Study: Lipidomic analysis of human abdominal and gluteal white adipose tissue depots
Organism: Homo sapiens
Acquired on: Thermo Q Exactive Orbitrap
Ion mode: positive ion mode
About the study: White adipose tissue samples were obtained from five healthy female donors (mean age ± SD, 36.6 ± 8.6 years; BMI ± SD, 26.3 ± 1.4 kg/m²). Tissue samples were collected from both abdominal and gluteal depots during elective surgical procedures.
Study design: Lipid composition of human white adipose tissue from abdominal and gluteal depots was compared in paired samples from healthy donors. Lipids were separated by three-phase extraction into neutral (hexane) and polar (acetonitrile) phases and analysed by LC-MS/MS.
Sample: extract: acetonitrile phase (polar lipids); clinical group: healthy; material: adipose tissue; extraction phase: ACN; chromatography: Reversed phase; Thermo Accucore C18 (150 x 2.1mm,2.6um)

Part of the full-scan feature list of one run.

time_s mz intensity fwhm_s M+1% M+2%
16 363.831 2.3e4 24 - -
16 295.191 2.2e4 35 - -
19 297.170 2.1e4 35 - -
19 464.835 1.8e4 13 - -
24 634.818 1.9e4 21 - -
24 515.894 1.8e4 27 - -
30 419.317 4.0e4 19 - -
30 288.181 2.8e4 13 - -
30 290.285 2.2e4 24 - -
30 424.204 2.2e4 21 - -
30 253.144 2.2e4 21 - -
32 688.523 2.1e4 16 - -
32 334.915 1.7e4 27 - -
32 313.201 1.6e4 13 - -
35 453.399 2.2e4 35 - -
35 262.927 2.0e4 13 - -
38 303.940 1.8e4 16 - -
46 294.939 4.1e5 10 - -
46 564.360 3.6e5 13 - -
46 608.386 3.5e5 21 - -
48 488.873 4.7e5 10 - -
48 611.392 4.4e5 13 33 -
48 327.202 3.5e5 8 - -
48 429.739 3.0e5 10 - -
48 286.202 2.2e5 13 - -
48 267.171 2.0e5 11 - -
48 527.369 1.9e5 21 - -
51 735.405 4.5e5 8 - -
51 296.186 3.4e5 13 - -
51 429.236 3.2e5 10 - -
51 321.290 3.1e5 8 - -
51 857.465 2.4e5 10 - -
51 258.207 2.2e5 32 - -
51 447.905 1.5e5 16 - -
53 309.228 5.1e5 16 - -
53 252.173 5.0e5 10 - -
53 314.233 4.1e5 13 - -
53 310.223 3.8e5 10 - -
53 711.408 3.7e5 8 - -
53 261.222 3.4e5 16 - -
53 358.259 2.9e5 21 - -
53 315.178 2.9e5 10 - -
53 354.249 2.4e5 13 - -
53 285.168 2.4e5 18 - -
53 271.152 2.1e5 13 - -
53 724.512 1.8e5 11 - -
53 279.181 1.3e5 13 - -
53 436.872 1.2e5 13 - -
56 312.253 2.3e5 29 - -
56 868.554 1.7e5 11 - -
56 293.173 1.6e5 11 - -
56 251.048 1.2e5 11 - -
59 306.264 4.4e5 11 - -
59 513.810 4.1e5 19 - -
59 491.797 3.0e5 26 56 -
59 380.281 2.7e5 8 - -
59 456.794 2.5e5 21 - -
59 283.191 2.4e5 32 - -
59 570.826 2.0e5 32 - -
59 447.789 1.4e5 27 - -
59 262.889 1.3e5 146 - -
61 286.238 3.7e5 43 - -
61 273.185 2.6e5 11 - -
61 768.538 2.2e5 21 48 -
61 293.211 2.1e5 51 - -
61 328.248 1.7e5 13 - -
61 265.180 1.6e5 27 - -
64 520.818 4.3e5 21 51 -
64 256.851 4.0e5 32 - -
64 277.144 4.0e5 16 - -
64 300.253 3.9e5 16 - -
64 272.223 2.7e5 32 - -
64 330.265 2.6e5 32 - -
64 311.222 2.6e5 35 - -
64 483.342 2.6e5 16 - -
64 362.866 2.4e5 146 - -
64 446.275 2.3e5 11 - -
64 313.238 2.3e5 40 - -
64 342.264 1.5e5 24 - -
64 400.307 1.3e5 24 - -
64 386.291 1.0e5 24 - -
67 294.878 4.1e5 16 - -
67 332.872 4.0e5 26 70 -
67 816.569 4.0e5 13 - -
67 344.298 3.7e5 13 - -
67 266.174 3.6e5 21 - -
67 503.255 3.3e5 10 - -
67 251.201 2.9e5 37 - -
69 314.269 4.0e5 32 - -
69 465.363 3.1e5 213 - -
69 773.546 3.0e5 16 - -
69 461.328 2.6e5 24 - -
69 280.186 2.6e5 29 - -
69 253.217 1.8e5 40 - -
69 341.196 1.5e5 19 - -
72 395.291 3.9e5 19 - -
72 375.767 2.2e5 32 - -
72 295.531 1.4e5 27 - -
72 356.280 1.2e5 43 - -
72 346.881 1.0e5 146 - -
